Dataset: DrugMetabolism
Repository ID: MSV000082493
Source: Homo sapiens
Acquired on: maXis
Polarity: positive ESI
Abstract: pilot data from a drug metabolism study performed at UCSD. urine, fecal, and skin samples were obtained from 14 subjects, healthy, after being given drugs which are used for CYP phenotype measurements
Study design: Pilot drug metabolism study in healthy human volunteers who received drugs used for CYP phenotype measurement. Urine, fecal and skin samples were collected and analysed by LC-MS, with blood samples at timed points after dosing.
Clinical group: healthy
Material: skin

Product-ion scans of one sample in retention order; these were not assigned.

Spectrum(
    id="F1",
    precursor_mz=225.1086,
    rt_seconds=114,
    peak_list=[(225.1104, 1.00), (201.9760, 0.10), (168.1011, 0.09), (164.9322, 0.09), (167.1050, 0.08), (167.9192, 0.08), (91.0490, 0.07), (136.9290, 0.07), (144.0513, 0.07), (141.0875, 0.06), (154.9455, 0.06), (184.9600, 0.06), (207.1350, 0.05), (215.0144, 0.05), (99.0398, 0.05)]
)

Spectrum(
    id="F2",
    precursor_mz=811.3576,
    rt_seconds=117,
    peak_list=[(811.3563, 1.00), (637.3044, 0.13), (536.2388, 0.10), (622.0339, 0.10), (306.8595, 0.10), (460.9629, 0.09), (460.5492, 0.09), (617.6014, 0.08), (406.9827, 0.08), (650.6036, 0.08), (374.0159, 0.07), (535.5864, 0.07), (538.1960, 0.07), (233.0774, 0.07), (595.7331, 0.07), (187.0733, 0.07), (195.0667, 0.07), (597.0963, 0.07)]
)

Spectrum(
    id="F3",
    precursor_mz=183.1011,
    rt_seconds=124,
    peak_list=[(183.0979, 1.00), (165.0880, 0.70), (125.0555, 0.35), (159.9687, 0.28), (155.1021, 0.24), (167.1009, 0.17), (127.0704, 0.15), (137.0946, 0.12), (138.0398, 0.11), (149.0977, 0.10), (123.0747, 0.08), (81.0642, 0.07), (95.0840, 0.06), (123.0641, 0.06), (99.0412, 0.06), (141.9485, 0.06), (90.9433, 0.05), (106.9360, 0.05)]
)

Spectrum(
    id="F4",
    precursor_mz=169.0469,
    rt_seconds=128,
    peak_list=[(169.0484, 1.00), (141.0519, 0.51), (111.0400, 0.12), (151.0700, 0.10), (126.0272, 0.08), (109.0622, 0.08), (109.0231, 0.06), (160.0553, 0.05), (81.0684, 0.04), (151.0233, 0.03), (158.0102, 0.03), (125.0963, 0.02), (105.9603, 0.02), (108.0187, 0.02), (123.0783, 0.02)]
)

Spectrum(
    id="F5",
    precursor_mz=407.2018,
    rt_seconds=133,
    peak_list=[(347.1696, 1.00), (348.1730, 0.14), (235.0866, 0.11), (165.0529, 0.06), (347.1306, 0.06), (214.0773, 0.06), (407.1980, 0.05), (205.0829, 0.05), (347.2379, 0.05), (149.0570, 0.04), (229.1229, 0.04), (347.6638, 0.04), (405.1834, 0.04), (217.1122, 0.04), (145.9858, 0.03), (256.1548, 0.03), (176.0910, 0.03), (285.0767, 0.03)]
)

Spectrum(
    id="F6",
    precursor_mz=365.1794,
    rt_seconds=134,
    peak_list=[(365.1774, 1.00), (185.0802, 0.36), (347.1708, 0.23), (211.0495, 0.12), (294.0884, 0.11), (285.0807, 0.10), (295.0898, 0.08), (249.0630, 0.07), (324.2009, 0.07), (301.0584, 0.07), (283.0673, 0.06), (234.0646, 0.06), (181.0444, 0.06), (283.0138, 0.06), (288.2300, 0.06), (348.1725, 0.05), (186.0836, 0.05), (233.0427, 0.05)]
)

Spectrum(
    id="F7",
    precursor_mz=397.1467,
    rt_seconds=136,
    peak_list=[(397.1483, 1.00), (197.1154, 0.14), (212.0942, 0.11), (335.1359, 0.09), (337.0251, 0.09), (170.0459, 0.09), (234.0878, 0.08), (168.0321, 0.08), (371.0916, 0.07), (118.9161, 0.07), (180.0569, 0.07), (297.1477, 0.07), (213.2094, 0.06), (251.1194, 0.06), (224.0901, 0.06), (237.0313, 0.06), (302.0854, 0.06), (337.0974, 0.06)]
)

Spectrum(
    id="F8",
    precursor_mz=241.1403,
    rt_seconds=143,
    peak_list=[(241.1381, 1.00), (126.0523, 0.19), (207.1381, 0.17), (177.0786, 0.16), (144.1288, 0.15), (197.1250, 0.14), (147.1189, 0.14), (223.1012, 0.14), (195.0990, 0.13), (144.0429, 0.13), (212.1573, 0.13), (207.1210, 0.12), (186.9826, 0.12), (205.1203, 0.12), (97.0601, 0.11), (183.0984, 0.11), (223.1366, 0.11), (194.1195, 0.11)]
)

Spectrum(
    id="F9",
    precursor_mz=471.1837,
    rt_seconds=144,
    peak_list=[(471.1822, 1.00), (283.1539, 0.45), (281.1348, 0.10), (469.1418, 0.07), (234.0809, 0.07), (283.1167, 0.05), (468.1653, 0.05), (235.0881, 0.05), (265.1382, 0.05), (243.0872, 0.05), (469.1991, 0.04), (441.1696, 0.04), (211.0579, 0.04), (209.0825, 0.04), (140.0400, 0.04), (336.1270, 0.03), (248.1708, 0.03), (86.0919, 0.03)]
)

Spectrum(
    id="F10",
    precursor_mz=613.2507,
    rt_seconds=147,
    peak_list=[(421.1872, 1.00), (347.1506, 0.50), (422.1867, 0.28), (451.1967, 0.27), (348.1564, 0.25), (271.0274, 0.18), (383.2085, 0.15), (283.1473, 0.15), (297.1690, 0.13), (423.0304, 0.13), (281.1289, 0.11), (329.1406, 0.11), (297.1202, 0.11), (337.1017, 0.10), (357.1895, 0.09), (359.1506, 0.09), (219.0816, 0.08), (351.1843, 0.08)]
)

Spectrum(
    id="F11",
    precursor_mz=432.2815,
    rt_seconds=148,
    peak_list=[(415.2533, 1.00), (133.0828, 0.91), (89.0540, 0.32), (416.2523, 0.24), (177.1040, 0.15), (178.1158, 0.12), (371.2160, 0.09), (327.2097, 0.09), (207.0653, 0.08), (298.0933, 0.08), (402.1741, 0.08), (247.1265, 0.07), (308.1198, 0.07), (270.1265, 0.07), (430.2285, 0.07), (239.0588, 0.06), (288.1103, 0.06), (353.2359, 0.06)]
)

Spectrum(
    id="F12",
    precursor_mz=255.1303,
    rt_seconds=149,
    peak_list=[(195.0972, 1.00), (179.0681, 0.12), (239.1440, 0.11), (195.1264, 0.10), (243.0792, 0.10), (237.0744, 0.09), (121.0844, 0.09), (209.0276, 0.09), (176.0779, 0.08), (231.1061, 0.08), (235.0386, 0.08), (163.0743, 0.08), (219.1808, 0.08), (131.0817, 0.08), (248.1206, 0.08), (159.0627, 0.07), (180.0671, 0.07), (81.0672, 0.07)]
)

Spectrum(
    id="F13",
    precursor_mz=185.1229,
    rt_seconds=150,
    peak_list=[(185.1227, 1.00), (139.0486, 0.10), (118.9433, 0.09), (143.0324, 0.09), (175.0804, 0.09), (182.0477, 0.09), (83.0423, 0.09), (115.9596, 0.09), (166.1323, 0.09), (164.0599, 0.09), (173.0415, 0.08), (141.0554, 0.07), (163.0704, 0.07), (145.1004, 0.07), (123.0758, 0.07), (125.0592, 0.07), (125.0984, 0.07), (142.1219, 0.07)]
)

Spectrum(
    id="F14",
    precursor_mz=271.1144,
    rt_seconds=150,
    peak_list=[(271.1137, 1.00), (211.0946, 0.13), (117.0601, 0.12), (235.1299, 0.11), (111.0381, 0.08), (255.1241, 0.08), (128.0752, 0.08), (269.1627, 0.08), (252.1346, 0.07), (225.0335, 0.06), (260.0930, 0.06), (123.1169, 0.06), (131.0822, 0.06), (136.0683, 0.05), (156.0069, 0.05), (215.0180, 0.05), (242.0679, 0.05), (206.1221, 0.05)]
)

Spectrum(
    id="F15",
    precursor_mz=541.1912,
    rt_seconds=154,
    peak_list=[(541.1876, 1.00), (181.0476, 0.55), (539.2656, 0.41), (267.1567, 0.17), (337.0949, 0.12), (343.1001, 0.11), (295.1136, 0.08), (377.1748, 0.07), (283.1593, 0.07), (479.1930, 0.07), (295.1510, 0.07), (297.1366, 0.07), (230.1623, 0.06), (225.1144, 0.06), (199.0509, 0.05), (268.1588, 0.05), (195.1000, 0.05), (425.2099, 0.05)]
)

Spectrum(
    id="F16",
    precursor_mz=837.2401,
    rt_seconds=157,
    peak_list=[(285.0204, 1.00), (287.0173, 0.39), (156.0081, 0.19), (286.0217, 0.16), (249.1116, 0.12), (267.1228, 0.06)]
)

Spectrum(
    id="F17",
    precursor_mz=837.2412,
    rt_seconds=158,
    peak_list=[(285.0207, 1.00), (287.0172, 0.39), (156.0085, 0.25), (286.0214, 0.15), (249.1093, 0.08), (575.2125, 0.07), (283.1521, 0.07), (288.0203, 0.05), (149.0890, 0.05), (593.6633, 0.05), (619.1971, 0.04), (281.1385, 0.04), (693.4612, 0.04), (576.2201, 0.04), (505.1130, 0.04), (267.1285, 0.04), (562.5569, 0.03), (716.7451, 0.03)]
)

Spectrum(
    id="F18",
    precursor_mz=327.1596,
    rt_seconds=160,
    peak_list=[(163.0733, 1.00), (137.0549, 0.94), (327.1632, 0.69), (295.1334, 0.58), (325.2034, 0.51), (325.1669, 0.48), (151.0733, 0.27), (155.1044, 0.23), (263.1064, 0.22), (133.0583, 0.19), (164.0754, 0.19), (177.0933, 0.17), (197.1224, 0.17), (295.0975, 0.15), (151.1092, 0.15), (157.0601, 0.15), (310.1716, 0.14), (89.0553, 0.13)]
)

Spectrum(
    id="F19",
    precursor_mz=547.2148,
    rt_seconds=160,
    peak_list=[(547.2150, 1.00), (545.2016, 0.30), (337.1081, 0.20), (307.1474, 0.08), (338.1090, 0.07), (282.0927, 0.06), (323.1403, 0.05), (207.0684, 0.05), (291.0955, 0.05), (225.0893, 0.05), (267.1339, 0.05), (365.1341, 0.05), (470.0659, 0.04), (139.0334, 0.04), (367.1756, 0.04), (283.1490, 0.04), (247.0970, 0.04), (407.0965, 0.04)]
)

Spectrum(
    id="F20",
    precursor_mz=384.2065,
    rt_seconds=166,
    peak_list=[(384.2050, 1.00), (382.1901, 0.09), (382.2358, 0.06), (89.0525, 0.06), (144.0741, 0.05), (381.1821, 0.04), (365.1910, 0.04), (349.1654, 0.04), (381.6927, 0.04), (241.0789, 0.03), (367.1497, 0.03), (183.0941, 0.03), (373.0649, 0.03), (201.1355, 0.03), (129.0495, 0.03), (333.1087, 0.03), (261.1137, 0.03), (303.6848, 0.03)]
)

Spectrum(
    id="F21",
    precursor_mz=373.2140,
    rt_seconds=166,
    peak_list=[(211.1666, 1.00), (193.1588, 0.28), (144.0765, 0.26), (210.1105, 0.25), (80.0496, 0.24), (175.1463, 0.21), (119.0820, 0.20), (135.1128, 0.20), (137.0955, 0.18), (194.1595, 0.16), (166.0900, 0.15), (371.1187, 0.14), (95.0386, 0.13), (299.1631, 0.13), (121.0961, 0.12), (212.1676, 0.12), (148.0217, 0.12), (328.1259, 0.11)]
)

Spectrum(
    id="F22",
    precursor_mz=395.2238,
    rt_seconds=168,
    peak_list=[(211.0937, 1.00), (393.1864, 0.56), (144.0740, 0.29), (133.0805, 0.17), (207.0960, 0.13), (125.0927, 0.13), (210.1165, 0.13), (188.0985, 0.12), (89.0549, 0.11), (226.0733, 0.10), (300.1364, 0.10), (177.1101, 0.10), (299.1640, 0.10), (193.1544, 0.09), (263.0789, 0.09), (377.2354, 0.09), (347.1782, 0.09), (295.1543, 0.09)]
)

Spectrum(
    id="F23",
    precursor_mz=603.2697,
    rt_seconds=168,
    peak_list=[(415.1642, 1.00), (416.1690, 0.22), (263.0790, 0.16), (245.0697, 0.11), (227.0574, 0.05), (433.1725, 0.03)]
)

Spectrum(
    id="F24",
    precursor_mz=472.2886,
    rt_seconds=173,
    peak_list=[(89.0546, 1.00), (133.0822, 0.99), (177.1102, 0.94), (124.0780, 0.65), (221.1345, 0.43), (469.2738, 0.26), (87.0389, 0.25), (233.0783, 0.24), (169.0847, 0.22), (199.1242, 0.22), (309.1821, 0.19), (267.1606, 0.19), (470.2870, 0.19), (469.2147, 0.18), (134.0870, 0.17), (470.2449, 0.17), (263.1266, 0.16), (265.1359, 0.16)]
)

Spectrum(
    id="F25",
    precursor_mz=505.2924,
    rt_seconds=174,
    peak_list=[(166.0860, 1.00), (133.0821, 0.94), (89.0540, 0.68), (177.1110, 0.61), (188.1005, 0.48), (144.0738, 0.40), (254.1426, 0.25), (232.1257, 0.23), (502.2541, 0.22), (124.0755, 0.16), (309.1880, 0.13), (503.2592, 0.12), (337.1003, 0.11), (461.7701, 0.11), (210.1188, 0.11), (178.1164, 0.10), (151.0937, 0.10), (337.0642, 0.10)]
)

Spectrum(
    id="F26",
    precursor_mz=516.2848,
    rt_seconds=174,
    peak_list=[(516.2844, 1.00), (210.1164, 0.06), (513.7801, 0.05), (514.2786, 0.05), (513.2730, 0.04), (166.0876, 0.04), (177.1131, 0.03), (505.2951, 0.03), (133.0975, 0.03), (211.1688, 0.03), (133.0828, 0.03), (188.1024, 0.03), (505.7848, 0.02), (378.1190, 0.02), (188.1279, 0.02), (307.1514, 0.02), (135.1136, 0.02), (209.1519, 0.02)]
)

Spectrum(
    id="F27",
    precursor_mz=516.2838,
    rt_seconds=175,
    peak_list=[(516.2836, 1.00), (307.1494, 0.18), (233.0764, 0.16), (513.7870, 0.15), (513.2708, 0.13), (309.1695, 0.11), (211.1723, 0.11), (89.0532, 0.11), (307.1217, 0.08), (188.0995, 0.06), (514.2735, 0.06), (305.1304, 0.06), (309.1339, 0.05), (234.0810, 0.05), (133.0829, 0.05), (411.1374, 0.05), (306.0143, 0.04), (306.1757, 0.04)]
)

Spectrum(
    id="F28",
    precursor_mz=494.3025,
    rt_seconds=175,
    peak_list=[(301.0976, 1.00), (285.0629, 0.74), (303.0296, 0.66), (267.0516, 0.44), (459.1334, 0.42), (281.1370, 0.29), (89.0526, 0.28), (304.0301, 0.28), (319.1070, 0.28), (133.0838, 0.26), (233.0752, 0.23), (151.0398, 0.21), (155.0963, 0.20), (460.1432, 0.17), (234.0818, 0.17), (177.1136, 0.17), (302.0976, 0.14), (305.0319, 0.14)]
)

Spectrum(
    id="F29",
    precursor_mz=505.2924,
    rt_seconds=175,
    peak_list=[(313.0597, 1.00), (295.0479, 0.89), (285.0644, 0.26), (233.0766, 0.25), (459.1343, 0.17), (267.0540, 0.15), (293.1759, 0.11), (188.1046, 0.11), (317.0676, 0.10), (296.0564, 0.10), (293.1348, 0.09), (89.0554, 0.09), (293.1007, 0.09), (314.0607, 0.08), (179.0015, 0.08), (166.0857, 0.08), (295.1070, 0.07), (295.1907, 0.07)]
)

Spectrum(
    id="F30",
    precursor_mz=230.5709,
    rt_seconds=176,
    peak_list=[(105.0291, 1.00), (197.0096, 0.50), (215.0215, 0.43), (149.0577, 0.37), (178.9994, 0.34), (163.0264, 0.22), (207.0533, 0.15), (225.0638, 0.13), (181.0373, 0.12), (150.0601, 0.10), (160.9891, 0.09), (106.0329, 0.08), (145.0179, 0.06), (198.0131, 0.05), (216.0266, 0.04), (180.0031, 0.04)]
)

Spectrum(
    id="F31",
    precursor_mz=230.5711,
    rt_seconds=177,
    peak_list=[(105.0295, 1.00), (197.0108, 0.47), (215.0225, 0.45), (163.0253, 0.20), (150.0592, 0.18), (179.0015, 0.18), (149.0569, 0.17), (207.0522, 0.17), (225.0623, 0.16), (106.0324, 0.13), (160.9900, 0.13), (216.0274, 0.06), (145.0129, 0.05), (125.0930, 0.05), (226.0691, 0.05), (185.0399, 0.04), (212.1019, 0.04), (214.9644, 0.04)]
)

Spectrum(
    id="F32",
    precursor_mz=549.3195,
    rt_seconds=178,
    peak_list=[(337.1050, 1.00), (338.1095, 0.27), (233.0778, 0.10), (133.0821, 0.04), (337.1625, 0.04), (89.0544, 0.03), (547.2730, 0.03), (339.1128, 0.03)]
)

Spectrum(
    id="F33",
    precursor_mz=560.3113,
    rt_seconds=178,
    peak_list=[(560.3082, 1.00), (177.1082, 0.42), (133.0829, 0.41), (89.0545, 0.24), (351.1848, 0.21), (557.3058, 0.14), (166.0885, 0.11), (221.1384, 0.11), (102.0640, 0.11), (233.0786, 0.10), (199.1257, 0.10), (557.8308, 0.09), (349.1631, 0.08), (124.0791, 0.08), (352.1868, 0.08), (349.1927, 0.07), (265.1620, 0.06), (155.0978, 0.06)]
)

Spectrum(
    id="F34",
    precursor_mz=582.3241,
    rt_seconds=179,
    peak_list=[(582.3237, 1.00), (337.1005, 0.11), (579.3083, 0.08), (177.1087, 0.07), (267.1543, 0.07), (579.8221, 0.07), (571.3248, 0.06), (265.1466, 0.05), (351.2085, 0.05), (167.0695, 0.03), (580.3284, 0.03), (89.0532, 0.03), (498.2472, 0.03), (188.1035, 0.03), (580.2747, 0.03), (337.1843, 0.03), (579.2610, 0.02), (269.0424, 0.02)]
)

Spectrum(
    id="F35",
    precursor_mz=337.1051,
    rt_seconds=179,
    peak_list=[(337.1051, 1.00), (335.1831, 0.28), (335.1115, 0.01), (335.0466, 0.01)]
)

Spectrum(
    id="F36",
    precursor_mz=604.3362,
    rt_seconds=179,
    peak_list=[(604.3349, 1.00), (601.8521, 0.15), (601.3254, 0.09), (337.1013, 0.08), (188.1069, 0.07), (365.1330, 0.06), (593.3425, 0.06), (177.1077, 0.06), (197.1270, 0.06), (133.0846, 0.05), (351.1815, 0.05), (89.0581, 0.05), (602.3798, 0.05), (293.1426, 0.04), (335.1787, 0.03), (317.1030, 0.03), (601.2357, 0.03), (375.1216, 0.03)]
)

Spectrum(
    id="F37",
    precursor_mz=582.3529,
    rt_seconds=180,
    peak_list=[(133.0833, 1.00), (177.1116, 0.91), (89.0552, 0.79), (337.1110, 0.72), (221.1373, 0.54), (267.1566, 0.50), (579.3095, 0.44), (102.0600, 0.32), (579.2823, 0.30), (268.1608, 0.29), (338.1103, 0.28), (579.8193, 0.23), (243.1556, 0.23), (323.1849, 0.22), (579.2382, 0.22), (353.2249, 0.21), (178.1101, 0.20), (335.1780, 0.19)]
)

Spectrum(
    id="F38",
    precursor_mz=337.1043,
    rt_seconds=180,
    peak_list=[(337.1051, 1.00), (335.1840, 0.20), (335.1452, 0.01), (235.1669, 0.01), (101.0174, 0.01), (207.1414, 0.01), (263.0670, 0.01)]
)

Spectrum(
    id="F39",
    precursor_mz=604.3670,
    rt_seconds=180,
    peak_list=[(133.0830, 1.00), (177.1098, 0.57), (155.1005, 0.44), (221.1361, 0.40), (89.0538, 0.35), (305.1323, 0.33), (601.3183, 0.32), (365.1341, 0.31), (144.0728, 0.29), (323.1492, 0.25), (277.0939, 0.21), (409.0557, 0.20), (333.2036, 0.18), (235.0764, 0.18), (307.1732, 0.18), (352.2192, 0.18), (307.1480, 0.17), (393.2360, 0.17)]
)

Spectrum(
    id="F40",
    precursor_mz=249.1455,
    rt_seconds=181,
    peak_list=[(249.1483, 1.00), (105.0295, 0.16), (237.0974, 0.10), (161.0846, 0.09), (139.0734, 0.09), (178.0577, 0.08), (150.0139, 0.08), (196.9939, 0.08), (152.1475, 0.07), (174.0491, 0.07), (216.0191, 0.07), (159.0769, 0.07), (179.1038, 0.07), (238.1190, 0.06), (90.9735, 0.06), (205.1740, 0.06), (178.9942, 0.05), (231.1180, 0.05)]
)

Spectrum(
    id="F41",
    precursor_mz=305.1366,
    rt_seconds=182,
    peak_list=[(305.1370, 1.00), (199.0571, 0.06), (289.1835, 0.06), (141.1067, 0.05), (180.0712, 0.05), (283.0248, 0.05), (206.0777, 0.05), (229.1372, 0.05), (268.0931, 0.05), (161.0639, 0.05), (285.1549, 0.05), (293.1387, 0.05), (235.1172, 0.05), (227.1738, 0.04), (247.0299, 0.04), (149.0615, 0.04), (241.0703, 0.04), (153.0974, 0.04)]
)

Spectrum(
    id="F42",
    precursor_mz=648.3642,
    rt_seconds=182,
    peak_list=[(337.1044, 1.00), (648.3574, 0.30), (335.1869, 0.10), (338.1082, 0.10), (307.1961, 0.06), (645.8889, 0.06), (177.1152, 0.05), (133.0813, 0.05), (443.2063, 0.05), (243.1457, 0.05), (351.1877, 0.05), (349.1614, 0.04), (283.1781, 0.04), (89.0560, 0.04), (146.0930, 0.04), (155.0966, 0.04), (254.1410, 0.04), (124.0796, 0.04)]
)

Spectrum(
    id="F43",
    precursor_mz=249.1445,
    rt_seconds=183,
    peak_list=[(249.1453, 1.00), (148.0477, 0.04), (81.0573, 0.03), (177.0833, 0.03), (137.0706, 0.02), (206.1359, 0.02), (215.0290, 0.02), (164.0747, 0.02), (237.0482, 0.02), (155.1060, 0.02), (197.0407, 0.02), (232.0722, 0.02), (119.0826, 0.02), (191.0982, 0.02), (185.1204, 0.02), (208.1297, 0.01)]
)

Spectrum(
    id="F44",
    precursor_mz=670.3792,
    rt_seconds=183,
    peak_list=[(670.3762, 1.00), (177.1105, 0.20), (89.0552, 0.16), (667.8826, 0.13), (199.1207, 0.11), (471.1424, 0.10), (133.0814, 0.10), (87.0366, 0.08), (355.1675, 0.08), (265.1595, 0.08), (500.1287, 0.08), (369.2235, 0.08), (229.1244, 0.07), (337.1026, 0.07), (184.1014, 0.07), (141.0890, 0.07), (177.0869, 0.07), (650.3884, 0.07)]
)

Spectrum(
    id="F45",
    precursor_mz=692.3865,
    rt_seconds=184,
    peak_list=[(692.3859, 1.00), (381.1876, 0.28), (690.4152, 0.27), (689.8917, 0.19), (185.1283, 0.17), (177.1098, 0.17), (365.2355, 0.17), (309.1942, 0.16), (133.0830, 0.16), (349.1584, 0.16), (253.1542, 0.16), (305.1578, 0.15), (337.1024, 0.14), (335.1813, 0.13), (137.0768, 0.12), (254.1522, 0.12), (403.2534, 0.12), (204.1095, 0.12)]
)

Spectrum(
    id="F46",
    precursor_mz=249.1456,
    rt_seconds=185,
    peak_list=[(249.1445, 1.00), (205.0858, 0.06), (179.0007, 0.06), (85.0587, 0.05), (187.0671, 0.05), (193.0590, 0.05), (218.0896, 0.05), (116.9860, 0.05), (121.0610, 0.04), (151.1113, 0.04), (241.1060, 0.04), (162.0950, 0.04), (79.0488, 0.04), (241.1322, 0.04), (192.0912, 0.04), (212.9985, 0.03), (125.0541, 0.03), (127.0753, 0.03)]
)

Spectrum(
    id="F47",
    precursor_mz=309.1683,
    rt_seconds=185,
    peak_list=[(309.1693, 1.00), (245.0465, 0.11), (307.1474, 0.10), (291.1928, 0.07), (227.0326, 0.06), (163.0268, 0.05), (207.0956, 0.05), (298.1801, 0.05), (265.1772, 0.05), (231.0935, 0.05), (192.0698, 0.04), (248.1054, 0.04), (120.0228, 0.04), (145.0966, 0.04), (247.0863, 0.04), (267.0613, 0.04), (189.0910, 0.04), (218.1179, 0.04)]
)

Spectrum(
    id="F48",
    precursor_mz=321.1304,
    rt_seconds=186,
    peak_list=[(321.1296, 1.00), (319.1094, 0.09), (247.0850, 0.07), (123.0380, 0.07), (319.1502, 0.06), (234.1157, 0.06), (233.1161, 0.05), (236.0818, 0.05), (247.0580, 0.05), (245.1089, 0.05), (197.0379, 0.04), (203.0514, 0.04), (99.0790, 0.04), (222.0745, 0.04), (305.1435, 0.04), (140.0638, 0.04), (221.1559, 0.04), (287.1637, 0.04)]
)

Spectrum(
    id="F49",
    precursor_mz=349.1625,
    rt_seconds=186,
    peak_list=[(349.1628, 1.00), (347.1790, 0.08), (184.0872, 0.07), (329.8918, 0.07), (203.1152, 0.06), (347.1407, 0.05), (85.0652, 0.05), (193.0808, 0.05), (227.1090, 0.04), (232.0710, 0.04), (249.1468, 0.04), (285.0713, 0.03), (99.0392, 0.03), (206.0783, 0.03), (275.1989, 0.03), (279.0862, 0.03), (330.0225, 0.03), (233.1166, 0.03)]
)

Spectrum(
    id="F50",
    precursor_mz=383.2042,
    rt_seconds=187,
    peak_list=[(383.2025, 1.00), (381.1896, 0.45), (381.2240, 0.40), (123.0374, 0.12), (183.0829, 0.12), (143.1021, 0.12), (223.1302, 0.11), (80.0156, 0.11), (331.2160, 0.10), (221.1190, 0.10), (167.1006, 0.10), (237.0778, 0.10), (283.0941, 0.10), (181.0821, 0.09), (167.0698, 0.09), (363.1838, 0.09), (243.2030, 0.08), (236.1104, 0.08)]
)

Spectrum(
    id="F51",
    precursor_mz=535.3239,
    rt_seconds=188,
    peak_list=[(533.2905, 1.00), (533.2705, 0.92), (133.0849, 0.56), (533.2020, 0.51), (89.0537, 0.47), (517.2749, 0.46), (408.6619, 0.39), (389.1144, 0.38), (447.1392, 0.36), (327.0978, 0.34), (307.1884, 0.33), (533.3421, 0.33), (438.1925, 0.31), (373.2961, 0.30), (255.1574, 0.29), (425.1365, 0.29), (245.1182, 0.29), (323.1898, 0.29)]
)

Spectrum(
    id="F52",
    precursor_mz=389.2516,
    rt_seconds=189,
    peak_list=[(389.2520, 1.00), (387.2639, 0.08), (313.7005, 0.07), (235.0974, 0.07), (353.2057, 0.06), (370.1241, 0.06), (333.2216, 0.06), (257.1203, 0.06), (333.1672, 0.06), (125.0911, 0.05), (249.0833, 0.05), (293.1595, 0.05), (306.1660, 0.05), (175.0244, 0.05), (308.0832, 0.05), (375.1770, 0.05), (167.0663, 0.05), (387.1485, 0.05)]
)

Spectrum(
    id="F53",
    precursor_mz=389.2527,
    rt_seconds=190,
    peak_list=[(389.2506, 1.00), (333.1664, 0.06), (267.0530, 0.05), (234.0847, 0.04), (283.0965, 0.04), (233.0834, 0.04), (274.1263, 0.04), (259.1175, 0.04), (268.1678, 0.04), (327.1082, 0.04), (123.0797, 0.03), (151.0418, 0.03), (273.0844, 0.03), (345.1320, 0.03), (185.1189, 0.03), (235.9912, 0.03), (247.0748, 0.03), (312.1314, 0.03)]
)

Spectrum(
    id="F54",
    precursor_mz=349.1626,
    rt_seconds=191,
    peak_list=[(349.1616, 1.00), (347.2043, 0.08), (347.1147, 0.07), (347.1529, 0.07), (347.1852, 0.06), (295.2283, 0.04), (307.1894, 0.04), (191.0621, 0.04), (333.1913, 0.04), (289.0878, 0.04), (249.1477, 0.04), (263.1521, 0.03), (150.0567, 0.03), (247.0876, 0.03), (255.1357, 0.03), (167.0565, 0.03), (347.0224, 0.03), (149.0545, 0.03)]
)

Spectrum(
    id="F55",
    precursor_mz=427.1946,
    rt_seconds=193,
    peak_list=[(427.1943, 1.00), (425.2186, 0.35), (230.0862, 0.10), (303.1192, 0.09), (409.2181, 0.08), (123.0394, 0.08), (275.1241, 0.08), (267.1175, 0.07), (351.2139, 0.07), (135.0693, 0.06), (295.1996, 0.06), (373.2327, 0.06), (231.0703, 0.06), (209.0801, 0.05), (261.1435, 0.05), (199.0909, 0.05), (285.1287, 0.05), (311.2167, 0.05)]
)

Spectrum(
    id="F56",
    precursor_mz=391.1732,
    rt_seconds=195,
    peak_list=[(391.1744, 1.00), (389.1950, 0.23), (245.1372, 0.12), (355.2055, 0.11), (373.2232, 0.11), (231.1244, 0.11), (374.2274, 0.10), (213.1125, 0.07), (217.1420, 0.06), (129.0864, 0.06), (203.1278, 0.05), (289.1066, 0.05), (227.1292, 0.04), (277.1378, 0.04), (161.0581, 0.04), (309.0839, 0.04), (356.2219, 0.04), (189.1068, 0.03)]
)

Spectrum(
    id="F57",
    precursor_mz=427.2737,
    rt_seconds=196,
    peak_list=[(425.2242, 1.00), (351.2051, 0.35), (215.1365, 0.32), (409.2240, 0.28), (209.1540, 0.26), (391.2463, 0.25), (99.0464, 0.24), (183.1025, 0.23), (151.1086, 0.23), (403.1624, 0.22), (279.1497, 0.22), (319.1983, 0.22), (346.1363, 0.22), (349.1354, 0.20), (285.1683, 0.20), (323.1288, 0.20), (409.1891, 0.20), (265.1438, 0.19)]
)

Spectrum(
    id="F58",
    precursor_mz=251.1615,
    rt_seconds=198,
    peak_list=[(251.1601, 1.00), (249.0603, 0.07), (175.1527, 0.07), (238.1082, 0.06), (131.0839, 0.06), (213.0567, 0.06), (249.1481, 0.05), (232.0997, 0.05), (160.0825, 0.04), (163.0822, 0.04), (233.1073, 0.04), (233.1506, 0.04), (79.0487, 0.04), (105.0299, 0.04), (191.9516, 0.04), (235.0395, 0.04), (160.9763, 0.04), (180.0528, 0.04)]
)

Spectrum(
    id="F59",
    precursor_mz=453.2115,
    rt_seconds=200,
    peak_list=[(451.2649, 1.00), (453.2089, 0.66), (393.2299, 0.23), (335.1794, 0.23), (451.1869, 0.11), (450.2529, 0.08), (209.0743, 0.07), (151.0728, 0.07), (433.2553, 0.07), (377.1900, 0.06), (301.9259, 0.06), (283.0319, 0.05), (239.0940, 0.05), (396.2238, 0.05), (167.0321, 0.05), (180.1434, 0.05), (203.1057, 0.05), (386.1868, 0.05)]
)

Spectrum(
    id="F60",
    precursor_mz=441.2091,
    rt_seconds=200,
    peak_list=[(441.2105, 1.00), (233.0781, 0.06), (155.1049, 0.03), (383.1590, 0.02), (439.2699, 0.02), (241.1543, 0.02), (254.0889, 0.02), (438.2954, 0.02), (417.0854, 0.02), (176.1241, 0.02), (311.1192, 0.02), (310.0499, 0.02), (439.1826, 0.02), (243.1294, 0.02), (251.1546, 0.02), (144.0862, 0.02), (97.1008, 0.02), (120.0789, 0.02)]
)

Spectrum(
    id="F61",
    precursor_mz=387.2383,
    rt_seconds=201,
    peak_list=[(387.2409, 1.00), (369.1608, 0.19), (209.1557, 0.18), (385.2093, 0.17), (171.1028, 0.14), (369.2200, 0.14), (351.2114, 0.14), (149.0970, 0.13), (385.2435, 0.12), (179.1027, 0.12), (352.2314, 0.11), (211.1546, 0.11), (239.0075, 0.11), (161.0753, 0.10), (382.9960, 0.10), (122.0337, 0.10), (267.1516, 0.09), (189.1101, 0.09)]
)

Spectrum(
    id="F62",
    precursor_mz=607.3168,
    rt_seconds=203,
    peak_list=[(387.2053, 1.00), (607.3187, 0.86), (369.1943, 0.44), (366.1417, 0.26), (388.2104, 0.24), (370.2060, 0.20), (365.1357, 0.19), (261.1049, 0.15), (367.2151, 0.09), (389.2062, 0.08), (351.1807, 0.08), (605.3239, 0.07), (367.1776, 0.07), (262.1154, 0.06), (353.1940, 0.06), (371.2030, 0.06), (415.2409, 0.06), (247.0818, 0.05)]
)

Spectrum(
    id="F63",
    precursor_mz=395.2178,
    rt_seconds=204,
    peak_list=[(395.2174, 1.00), (185.1263, 0.53), (85.0338, 0.42), (393.2234, 0.11), (393.1954, 0.10), (258.1084, 0.07), (393.2600, 0.05), (127.1065, 0.04), (105.0286, 0.04), (242.0971, 0.04), (277.1221, 0.04), (117.0564, 0.03), (245.1263, 0.03), (393.1599, 0.03), (171.1148, 0.03), (211.1387, 0.03), (317.1501, 0.03), (157.0903, 0.03)]
)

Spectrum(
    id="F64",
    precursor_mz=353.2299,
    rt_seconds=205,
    peak_list=[(353.2292, 1.00), (351.2116, 0.33), (258.1052, 0.09), (234.1091, 0.09), (343.0289, 0.07), (207.0490, 0.06), (143.0717, 0.06), (195.0932, 0.06), (236.1053, 0.06), (279.1626, 0.06), (97.0546, 0.05), (183.0982, 0.05), (330.6847, 0.05), (125.0926, 0.05), (207.0996, 0.05), (209.1195, 0.05), (292.1012, 0.05), (351.2623, 0.05)]
)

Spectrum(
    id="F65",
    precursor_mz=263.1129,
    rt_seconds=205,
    peak_list=[(261.1086, 1.00), (263.1145, 0.28)]
)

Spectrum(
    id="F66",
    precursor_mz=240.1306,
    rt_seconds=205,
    peak_list=[(163.0733, 1.00), (105.0290, 0.20), (117.0872, 0.12), (164.0763, 0.08)]
)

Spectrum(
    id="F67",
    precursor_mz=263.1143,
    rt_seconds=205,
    peak_list=[(261.1097, 1.00), (263.1154, 0.22)]
)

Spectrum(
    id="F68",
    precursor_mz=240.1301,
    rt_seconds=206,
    peak_list=[(163.0732, 1.00), (105.0292, 0.20), (117.0876, 0.11), (164.0767, 0.10)]
)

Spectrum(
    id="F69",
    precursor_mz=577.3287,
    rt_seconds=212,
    peak_list=[(337.1054, 1.00), (261.1077, 0.60), (577.3274, 0.44), (338.1085, 0.29), (575.3254, 0.28), (365.1306, 0.16), (259.0913, 0.16), (260.0984, 0.12), (267.1536, 0.08), (337.1540, 0.07), (337.2051, 0.06), (339.1190, 0.06), (373.2252, 0.06), (418.2214, 0.06), (366.1444, 0.05), (331.1096, 0.05), (209.0789, 0.05), (159.1047, 0.05)]
)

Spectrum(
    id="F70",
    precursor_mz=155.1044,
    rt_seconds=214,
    peak_list=[(109.0965, 1.00), (137.0920, 0.52), (155.1056, 0.37), (95.0810, 0.09), (110.0991, 0.09), (99.0394, 0.07), (81.0285, 0.05), (95.0429, 0.03)]
)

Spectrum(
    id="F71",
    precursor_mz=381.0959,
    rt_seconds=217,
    peak_list=[(381.0965, 1.00), (233.0773, 0.52), (379.2057, 0.23), (234.0830, 0.14), (224.0927, 0.08), (217.0961, 0.08), (379.2436, 0.08), (166.0873, 0.07), (193.1244, 0.07), (348.2110, 0.07), (218.1102, 0.06), (325.2519, 0.06), (115.0495, 0.06), (166.0578, 0.05), (190.1256, 0.05), (223.1287, 0.05), (139.1096, 0.05), (348.2396, 0.05)]
)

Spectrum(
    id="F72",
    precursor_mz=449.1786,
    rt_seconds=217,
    peak_list=[(449.1778, 1.00), (333.0946, 0.08), (133.0623, 0.06), (447.2419, 0.05), (411.2339, 0.04), (429.2500, 0.04), (241.1400, 0.03), (227.1254, 0.02), (149.0567, 0.02), (447.1625, 0.02), (245.1361, 0.02), (259.1536, 0.02), (333.2014, 0.02), (191.1016, 0.02), (430.2568, 0.02), (415.2141, 0.02), (134.0664, 0.01), (338.1691, 0.01)]
)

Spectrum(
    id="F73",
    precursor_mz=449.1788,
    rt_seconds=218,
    peak_list=[(449.1765, 1.00), (149.0586, 0.15), (447.2414, 0.09), (89.0507, 0.04), (275.1757, 0.03), (411.2361, 0.03), (245.1548, 0.03), (254.0559, 0.02), (254.8464, 0.02), (274.1078, 0.02), (393.0865, 0.02), (193.1201, 0.02), (290.1244, 0.02), (363.2324, 0.02), (413.2632, 0.02), (179.1400, 0.02), (183.1064, 0.02), (229.0726, 0.02)]
)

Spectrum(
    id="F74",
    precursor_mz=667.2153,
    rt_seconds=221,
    peak_list=[(353.0992, 1.00), (337.1054, 0.55), (338.1089, 0.18), (354.1003, 0.15), (665.3134, 0.07), (665.3596, 0.06), (609.2449, 0.04), (353.2130, 0.04), (467.1222, 0.03), (626.3498, 0.03)]
)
